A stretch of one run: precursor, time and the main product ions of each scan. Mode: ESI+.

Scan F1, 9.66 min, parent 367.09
m/e	Abund
59.0615	1.00
60.0567	0.15
309.0414	0.10

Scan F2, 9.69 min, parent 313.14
m/e	Abund
91.0551	1.00
92.0587	0.05
149.0240	0.52
271.9411	0.07
272.9704	0.17
289.9514	0.40
307.9622	0.17

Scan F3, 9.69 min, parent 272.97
m/e	Abund
58.9766	0.02
66.0199	0.03
68.9129	0.02
78.0364	0.03
90.8735	0.02
93.1120	0.03
145.0999	0.03
242.0344	0.03
272.9705	1.00

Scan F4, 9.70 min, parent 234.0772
m/e	Abund
88.0226	0.05
112.0741	0.18
144.9935	0.69
173.0815	0.06
217.1077	0.26
234.0778	1.00

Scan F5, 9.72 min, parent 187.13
m/e	Abund
83.0865	0.12
88.0225	0.79
104.9931	0.61
187.1270	1.00

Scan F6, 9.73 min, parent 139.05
m/e	Abund
56.9659	0.08
98.9762	0.89
116.9866	1.00
121.0403	0.14
134.9970	0.80
139.0507	0.26

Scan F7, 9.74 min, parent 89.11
m/e	Abund
70.0661	0.12
72.0454	0.13
72.0818	1.00

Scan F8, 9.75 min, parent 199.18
m/e	Abund
74.0974	0.47
98.9761	0.24
100.0765	0.16
116.9729	0.16
116.9865	0.26
131.9960	0.13
134.9970	0.23
157.9753	0.30
175.9858	1.00
199.1813	0.48

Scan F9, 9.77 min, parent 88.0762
m/e	Abund
70.0661	0.24
72.0454	0.07
72.0818	0.36
88.0766	1.00

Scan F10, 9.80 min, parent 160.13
m/e	Abund
55.0553	0.03
60.0819	0.12
72.0817	0.04
83.0501	0.03
100.0764	0.01
101.0605	0.20
118.9683	0.06
134.9965	0.01
154.9653	0.03
160.1338	1.00

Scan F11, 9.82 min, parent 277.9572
m/e	Abund
104.9931	1.00
149.0240	0.39
157.0502	0.14

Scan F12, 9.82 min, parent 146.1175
m/e	Abund
60.0819	0.27
64.9283	0.02
72.0817	0.07
86.0609	0.02
87.0450	0.47
100.0764	0.02
121.9669	0.08
123.9651	0.33
146.1181	1.00

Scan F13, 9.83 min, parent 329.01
m/e	Abund
98.9850	1.00
174.9928	0.37
176.9898	0.14
251.0015	0.07
252.9982	0.13

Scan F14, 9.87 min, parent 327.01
m/e	Abund
98.9850	1.00
174.9928	0.58
251.0011	0.26
327.0084	0.04

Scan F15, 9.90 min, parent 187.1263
m/e	Abund
83.0863	0.14
88.0225	0.85
104.9931	0.57
105.0488	0.05
142.0689	0.05
187.1270	1.00

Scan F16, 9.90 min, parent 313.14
m/e	Abund
91.0551	1.00
92.0586	0.04
98.9765	0.05
149.0239	0.50
205.0870	0.06
271.9408	0.07
272.9708	0.18
289.9512	0.34
307.9618	0.13

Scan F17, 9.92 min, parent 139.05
m/e	Abund
56.9659	0.08
98.9762	0.83
116.9866	1.00
121.0402	0.08
134.9970	0.79
139.0507	0.16

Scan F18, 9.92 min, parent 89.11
m/e	Abund
70.0662	0.13
72.0454	0.16
72.0818	1.00

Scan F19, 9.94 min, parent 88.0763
m/e	Abund
70.0662	0.26
72.0454	0.07
72.0818	0.39
88.0766	1.00

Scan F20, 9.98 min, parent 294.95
m/e	Abund
59.0502	0.02
88.0767	0.03
149.0252	0.02
157.0503	0.06
184.0195	0.20
194.2482	0.02
203.0928	0.03
240.0822	0.11
294.9530	1.00

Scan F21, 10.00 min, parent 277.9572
m/e	Abund
57.0709	0.04
104.9931	1.00
149.0238	0.38
157.0501	0.18

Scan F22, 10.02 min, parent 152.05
m/e	Abund
58.0662	0.12
59.0503	0.01
59.0741	0.15
89.0605	0.04
111.9221	0.01
129.9329	0.02
152.0478	1.00

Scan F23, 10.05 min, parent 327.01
m/e	Abund
98.9850	1.00
174.9928	0.51
251.0012	0.21

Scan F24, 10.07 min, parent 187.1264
m/e	Abund
83.0867	0.10
88.0225	0.84
104.9931	0.48
105.0488	0.04
142.0690	0.05
187.1271	1.00

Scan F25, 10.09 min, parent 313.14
m/e	Abund
91.0552	1.00
92.0585	0.05
149.0240	0.52
205.0871	0.05
271.9410	0.04
272.9710	0.20
289.9516	0.30
307.9615	0.14

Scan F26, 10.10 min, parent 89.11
m/e	Abund
70.0662	0.12
72.0454	0.16
72.0818	1.00

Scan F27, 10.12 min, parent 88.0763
m/e	Abund
70.0662	0.24
72.0454	0.07
72.0818	0.41
88.0766	1.00

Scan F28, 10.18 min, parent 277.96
m/e	Abund
57.0709	0.05
104.9931	1.00
149.0239	0.38
157.0503	0.18

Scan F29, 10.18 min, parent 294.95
m/e	Abund
59.0502	0.02
157.0501	0.04
184.0201	0.17
203.0915	0.04
227.7900	0.02
240.0822	0.15
272.9149	0.03
294.9529	1.00

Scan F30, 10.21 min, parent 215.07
m/e	Abund
74.0975	0.90
83.0225	0.10
116.0537	0.34
126.0375	0.08
127.1126	0.08
139.0160	0.15
155.0434	1.00
172.9882	0.07

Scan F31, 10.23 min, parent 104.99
m/e	Abund
58.0662	0.55
60.0818	0.08
62.9908	0.11
70.0389	0.06
70.0662	0.73
77.0066	0.16
86.0609	0.16
88.0224	0.07
88.0766	1.00

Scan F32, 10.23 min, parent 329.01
m/e	Abund
98.9850	1.00
104.9932	0.05
174.9928	0.34
176.9898	0.16
251.0024	0.05
252.9984	0.12

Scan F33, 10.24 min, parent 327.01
m/e	Abund
98.9850	1.00
174.9929	0.70
251.0010	0.30

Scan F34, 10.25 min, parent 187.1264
m/e	Abund
70.0661	0.04
83.0865	0.11
88.0225	0.82
104.9931	0.50
142.0693	0.04
169.0614	0.10
187.1271	1.00

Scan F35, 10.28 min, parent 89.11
m/e	Abund
70.0662	0.22
72.0454	0.29
72.0818	1.00

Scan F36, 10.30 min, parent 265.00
m/e	Abund
223.9775	0.44
241.9882	1.00
256.0040	0.33

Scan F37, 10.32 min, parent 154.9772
m/e	Abund
58.0663	0.05
59.0740	0.04
69.9620	0.05
95.0612	0.27
98.9851	0.05
131.9619	0.62
149.9725	1.00
154.9779	0.06

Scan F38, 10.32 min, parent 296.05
m/e	Abund
88.0766	0.15
184.0198	1.00
240.0827	0.62

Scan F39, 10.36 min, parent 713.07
m/e	Abund
177.0442	0.50
179.0410	0.65
181.0386	0.11
283.0503	0.40
285.0477	1.00
287.0449	0.51
336.0545	0.17
338.0513	0.63
340.0481	0.54
342.0459	0.09

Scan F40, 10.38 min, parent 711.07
m/e	Abund
177.0440	0.52
179.0410	0.41
283.0505	0.67
285.0475	1.00
287.0449	0.27
336.0538	0.46
338.0509	0.93
340.0481	0.34
391.0540	0.12
444.0610	0.07

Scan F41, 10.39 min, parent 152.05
m/e	Abund
58.0662	0.11
59.0498	0.01
59.0741	0.15
89.0607	0.03
91.9083	0.01
107.0861	0.01
152.0477	1.00

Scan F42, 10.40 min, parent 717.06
m/e	Abund
177.0437	0.30
179.0413	0.81
181.0380	0.39
285.0482	0.52
287.0449	1.00
289.0420	0.53
338.0528	0.25
340.0486	0.64
342.0450	0.56
344.0426	0.14

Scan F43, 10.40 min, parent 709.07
m/e	Abund
177.0440	0.65
179.0410	0.19
230.0473	0.10
283.0507	1.00
285.0474	0.71
336.0539	0.82
338.0510	0.67
389.0578	0.08
391.0540	0.14

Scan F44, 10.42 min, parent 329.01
m/e	Abund
98.9850	1.00
174.9928	0.33
176.9900	0.17
251.0018	0.08
252.9982	0.14

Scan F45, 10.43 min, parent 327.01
m/e	Abund
98.9850	1.00
174.9929	0.80
251.0012	0.27

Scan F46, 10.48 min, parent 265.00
m/e	Abund
223.9776	0.42
241.9883	1.00
256.0039	0.30

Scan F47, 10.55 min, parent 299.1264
m/e	Abund
130.9392	0.40
153.0140	0.07
187.0019	1.00
243.0652	0.19

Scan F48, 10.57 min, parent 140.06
m/e	Abund
56.9659	0.09
70.0410	0.04
71.9529	0.05
85.0770	0.23
98.0722	0.12
98.9762	0.87
112.0877	0.42
116.9867	1.00
134.9971	0.86
140.0574	0.21

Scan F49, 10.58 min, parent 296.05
m/e	Abund
80.9489	0.08
88.0767	0.24
172.1585	0.04
184.0202	1.00
240.0831	0.57
250.9879	0.28
269.0379	0.14

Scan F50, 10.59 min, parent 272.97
m/e	Abund
80.9488	0.08
93.0120	0.07
109.0725	0.05
179.8817	0.07
239.0936	0.06
243.2458	0.05
250.9324	0.05
268.9411	0.07
272.9708	1.00

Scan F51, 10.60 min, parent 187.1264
m/e	Abund
70.0662	0.04
83.0865	0.11
88.0225	0.82
104.9931	0.10
125.0718	0.05
187.1272	1.00

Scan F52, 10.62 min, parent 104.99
m/e	Abund
53.0397	0.07
58.0663	1.00
60.0819	0.07
70.0661	0.27
74.0002	0.05
77.9882	0.06
86.0611	0.10
87.0438	0.06
87.0562	0.08
88.0767	0.34

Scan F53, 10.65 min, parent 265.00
m/e	Abund
80.9489	0.05
223.9777	0.42
241.9884	1.00
256.0040	0.31

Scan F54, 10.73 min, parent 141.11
m/e	Abund
58.0663	0.11
71.0615	0.08
85.0770	0.50
98.0722	0.31
98.9762	0.37
112.0877	1.00
116.9866	0.42
117.9900	0.08
119.0196	0.09
134.9971	0.36

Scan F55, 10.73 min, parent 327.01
m/e	Abund
98.9851	1.00
174.9929	0.52
251.0010	0.22

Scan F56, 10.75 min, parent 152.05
m/e	Abund
58.0663	0.14
59.0503	0.01
59.0741	0.16
89.0607	0.05
135.0477	0.01
152.0479	1.00

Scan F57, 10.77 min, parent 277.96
m/e	Abund
57.0710	0.06
104.9932	1.00
149.0241	0.46
157.0505	0.19

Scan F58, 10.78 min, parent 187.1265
m/e	Abund
83.0864	0.12
88.0225	0.82
104.9931	0.68
105.0489	0.04
142.0693	0.04
187.1270	1.00

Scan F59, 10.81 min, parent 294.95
m/e	Abund
59.0503	0.02
68.9709	0.02
139.0969	0.02
157.0500	0.04
169.9227	0.02
184.0195	0.18
203.0930	0.04
225.0431	0.03
240.0828	0.11
294.9531	1.00

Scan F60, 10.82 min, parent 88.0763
m/e	Abund
70.0662	0.24
72.0454	0.06
72.0818	0.23
88.0766	1.00

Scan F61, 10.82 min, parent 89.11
m/e	Abund
70.0662	0.16
72.0455	0.24
72.0818	1.00

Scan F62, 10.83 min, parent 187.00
m/e	Abund
83.0866	0.12
88.0225	1.00
104.9931	0.95
105.0490	0.05
142.0690	0.07

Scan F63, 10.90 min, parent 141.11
m/e	Abund
58.0663	0.12
71.0615	0.09
85.0771	0.51
98.0722	0.29
98.9763	0.34
112.0878	1.00
116.9868	0.44
117.9902	0.07
119.0199	0.11
134.9972	0.35

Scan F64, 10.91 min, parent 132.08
m/e	Abund
88.0226	0.06
90.0559	1.00
132.0774	0.83

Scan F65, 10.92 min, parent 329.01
m/e	Abund
98.9851	1.00
104.9933	0.05
174.9929	0.35
176.9901	0.17
251.0010	0.07
252.9982	0.14

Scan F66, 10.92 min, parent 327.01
m/e	Abund
98.9851	1.00
174.9930	0.69
251.0012	0.29

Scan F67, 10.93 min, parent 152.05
m/e	Abund
58.0663	0.15
59.0504	0.01
59.0741	0.18
89.0607	0.06
89.0909	0.04
106.1170	0.02
107.0866	0.01
129.9330	0.01
143.9221	0.01
152.0479	1.00

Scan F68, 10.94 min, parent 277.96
m/e	Abund
104.9931	1.00
149.0240	0.39
157.0501	0.16

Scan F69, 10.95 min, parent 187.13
m/e	Abund
83.0865	0.11
88.0225	0.73
104.9931	0.81
187.1269	1.00

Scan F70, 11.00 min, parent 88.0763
m/e	Abund
70.0662	0.25
72.0454	0.07
72.0818	0.27
88.0766	1.00

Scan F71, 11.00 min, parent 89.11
m/e	Abund
70.0662	0.17
72.0454	0.21
72.0818	1.00

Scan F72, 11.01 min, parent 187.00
m/e	Abund
83.0865	0.09
88.0225	0.86
104.9931	1.00
142.0691	0.05
181.0294	0.04

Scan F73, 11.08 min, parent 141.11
m/e	Abund
58.0663	0.06
71.0615	0.05
85.0770	0.25
98.0722	0.16
98.9762	0.18
112.0876	0.52
116.9865	0.22
119.0198	0.04
134.9970	0.18
141.1139	1.00

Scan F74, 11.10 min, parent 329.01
m/e	Abund
98.9851	1.00
104.9930	0.05
174.9930	0.39
176.9898	0.20
247.0046	0.05
251.0005	0.08
252.9981	0.13

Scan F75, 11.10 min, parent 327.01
m/e	Abund
98.9850	1.00
174.9928	0.68
251.0010	0.28
327.0080	0.05

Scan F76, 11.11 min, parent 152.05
m/e	Abund
58.0662	0.11
59.0503	0.01
59.0741	0.12
89.0607	0.05
93.0706	0.01
107.0865	0.01
129.9330	0.01
152.0479	1.00

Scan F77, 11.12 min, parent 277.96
m/e	Abund
57.0710	0.06
104.9931	1.00
149.0240	0.42
157.0501	0.17

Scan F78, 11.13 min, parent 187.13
m/e	Abund
83.0867	0.07
88.0225	0.73
104.9931	0.93
187.1270	1.00

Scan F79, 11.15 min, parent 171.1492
m/e	Abund
72.0454	0.21
83.0865	0.05
89.0719	0.47
125.1078	0.04
130.9337	0.03
148.9442	0.04
171.1499	1.00

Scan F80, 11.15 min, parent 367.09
m/e	Abund
59.0615	1.00
60.0567	0.16
309.0417	0.10

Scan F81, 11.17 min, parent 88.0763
m/e	Abund
70.0662	0.24
72.0455	0.07
72.0818	0.27
88.0766	1.00

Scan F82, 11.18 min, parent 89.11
m/e	Abund
70.0662	0.16
72.0455	0.21
72.0818	1.00

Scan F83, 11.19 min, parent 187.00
m/e	Abund
83.0866	0.10
88.0225	0.74
104.9932	1.00
105.0488	0.04
142.0691	0.05

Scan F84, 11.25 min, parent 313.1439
m/e	Abund
91.0552	1.00
92.0585	0.04
149.0240	0.54
272.9709	0.15
289.9514	0.10
307.9614	0.06

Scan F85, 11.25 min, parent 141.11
m/e	Abund
58.0663	0.11
71.0613	0.08
85.0770	0.52
98.0722	0.33
98.9763	0.32
112.0878	1.00
116.9867	0.42
117.9898	0.07
119.0197	0.10
134.9972	0.34

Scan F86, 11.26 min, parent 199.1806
m/e	Abund
74.0975	1.00
98.9763	0.28
100.0765	0.33
116.9731	0.18
116.9865	0.28
131.9962	0.15
134.9970	0.25
157.9754	0.34
175.9860	0.97
199.1815	0.89

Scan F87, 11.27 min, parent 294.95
m/e	Abund
59.0502	0.04
80.9492	0.02
113.0829	0.02
157.0507	0.12
184.0204	0.22
226.2533	0.03
235.2356	0.03
240.0824	0.13
288.0005	0.03
294.9531	1.00

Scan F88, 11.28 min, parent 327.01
m/e	Abund
98.9851	1.00
174.9930	0.66
251.0012	0.29

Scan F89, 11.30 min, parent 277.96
m/e	Abund
57.0711	0.05
104.9931	1.00
149.0240	0.44
157.0502	0.19

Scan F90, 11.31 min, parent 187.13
m/e	Abund
83.0864	0.11
88.0225	0.71
104.9931	1.00
187.1271	0.98

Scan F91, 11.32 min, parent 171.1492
m/e	Abund
72.0455	0.21
83.0867	0.04
89.0719	0.46
125.1082	0.02
130.9339	0.02
148.9441	0.05
171.1499	1.00

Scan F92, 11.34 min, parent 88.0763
m/e	Abund
70.0662	0.22
72.0455	0.07
72.0818	0.17
88.0766	1.00

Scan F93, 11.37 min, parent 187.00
m/e	Abund
83.0866	0.10
88.0225	0.72
104.9931	1.00

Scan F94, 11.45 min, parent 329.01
m/e	Abund
98.9850	1.00
104.9930	0.05
174.9928	0.34
176.9897	0.16
227.1025	0.07
251.0008	0.07
252.9979	0.14

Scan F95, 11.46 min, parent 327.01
m/e	Abund
98.9850	1.00
174.9928	0.64
251.0010	0.28

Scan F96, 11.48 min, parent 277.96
m/e	Abund
57.0709	0.06
104.9931	1.00
149.0240	0.47
157.0502	0.20
203.0921	0.05

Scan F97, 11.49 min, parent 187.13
m/e	Abund
83.0865	0.08
88.0225	0.68
104.9931	1.00
142.0690	0.04
187.1270	1.00

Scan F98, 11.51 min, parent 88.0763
m/e	Abund
70.0662	0.23
72.0454	0.08
72.0818	0.16
88.0766	1.00

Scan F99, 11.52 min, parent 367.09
m/e	Abund
59.0615	1.00
60.0567	0.88
309.0418	0.09
310.0373	0.10

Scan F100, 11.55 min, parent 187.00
m/e	Abund
83.0865	0.09
88.0225	0.71
104.9931	1.00
142.0691	0.05

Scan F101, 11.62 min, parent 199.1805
m/e	Abund
74.0975	1.00
98.9762	0.21
100.0766	0.29
116.9731	0.15
116.9865	0.26
131.9960	0.14
134.9972	0.18
157.9752	0.35
175.9860	0.87
199.1814	0.84

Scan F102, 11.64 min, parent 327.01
m/e	Abund
98.9850	1.00
174.9929	0.57
251.0009	0.22

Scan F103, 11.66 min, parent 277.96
m/e	Abund
104.9931	1.00
149.0239	0.36
157.0504	0.18

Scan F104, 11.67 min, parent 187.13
m/e	Abund
83.0864	0.09
88.0225	0.69
104.9931	1.00
142.0690	0.04
187.1270	0.99

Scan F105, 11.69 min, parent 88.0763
m/e	Abund
70.0662	0.24
72.0454	0.08
72.0818	0.20
88.0766	1.00

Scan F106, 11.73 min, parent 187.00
m/e	Abund
83.0866	0.08
88.0225	0.67
104.9931	1.00
181.0299	0.04

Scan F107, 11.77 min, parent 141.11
m/e	Abund
58.0662	0.11
71.0614	0.10
85.0770	0.55
98.0723	0.29
98.9763	0.36
112.0877	1.00
116.9866	0.51
117.9900	0.06
119.0191	0.07
134.9971	0.36

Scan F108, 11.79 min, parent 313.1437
m/e	Abund
91.0552	1.00
92.0585	0.04
149.0240	0.55
272.9708	0.17
289.9518	0.08
307.9619	0.04

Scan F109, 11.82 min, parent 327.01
m/e	Abund
98.9850	1.00
174.9929	0.55
251.0012	0.21

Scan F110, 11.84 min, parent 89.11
m/e	Abund
70.0662	0.17
72.0455	0.26
72.0818	1.00

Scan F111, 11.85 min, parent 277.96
m/e	Abund
57.0711	0.06
104.9932	1.00
149.0240	0.42
157.0501	0.18

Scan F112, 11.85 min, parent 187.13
m/e	Abund
83.0866	0.06
88.0225	0.66
104.9931	1.00
187.1270	0.84

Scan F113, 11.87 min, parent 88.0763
m/e	Abund
70.0662	0.23
72.0455	0.08
72.0818	0.26
88.0766	1.00

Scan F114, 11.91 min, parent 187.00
m/e	Abund
83.0865	0.07
88.0225	0.63
104.9931	1.00
181.0292	0.04

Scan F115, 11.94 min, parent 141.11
m/e	Abund
58.0663	0.10
71.0614	0.08
85.0770	0.52
98.0722	0.28
98.9762	0.27
112.0877	1.00
116.9866	0.37
119.0192	0.06
134.9971	0.28
136.0008	0.06

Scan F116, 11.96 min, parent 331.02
m/e	Abund
59.0615	1.00
60.0567	0.24
98.9850	0.96
174.9929	0.20
176.9899	0.29
252.9984	0.12
272.9710	0.37

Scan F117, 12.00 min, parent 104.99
m/e	Abund
58.0663	0.72
65.8961	0.10
69.0346	0.08
70.0662	0.55
74.9893	0.08
86.0610	0.17
87.0450	0.40
88.0227	0.10
88.0766	1.00

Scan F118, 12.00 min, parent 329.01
m/e	Abund
98.9850	1.00
104.9932	0.05
174.9929	0.37
176.9895	0.16
247.0049	0.05
251.0009	0.08
252.9986	0.11

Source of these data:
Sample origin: Avena barbata
Instrument: Q Exactive
Preparation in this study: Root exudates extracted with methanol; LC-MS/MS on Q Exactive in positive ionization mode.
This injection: method: positive mode, MS/MS, Q Exactive; extract: methanol; material: root exudate; setting: hydroponic culture; time: 12 weeks
Data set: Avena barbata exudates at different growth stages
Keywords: Plant exudates, LCMS, Avena
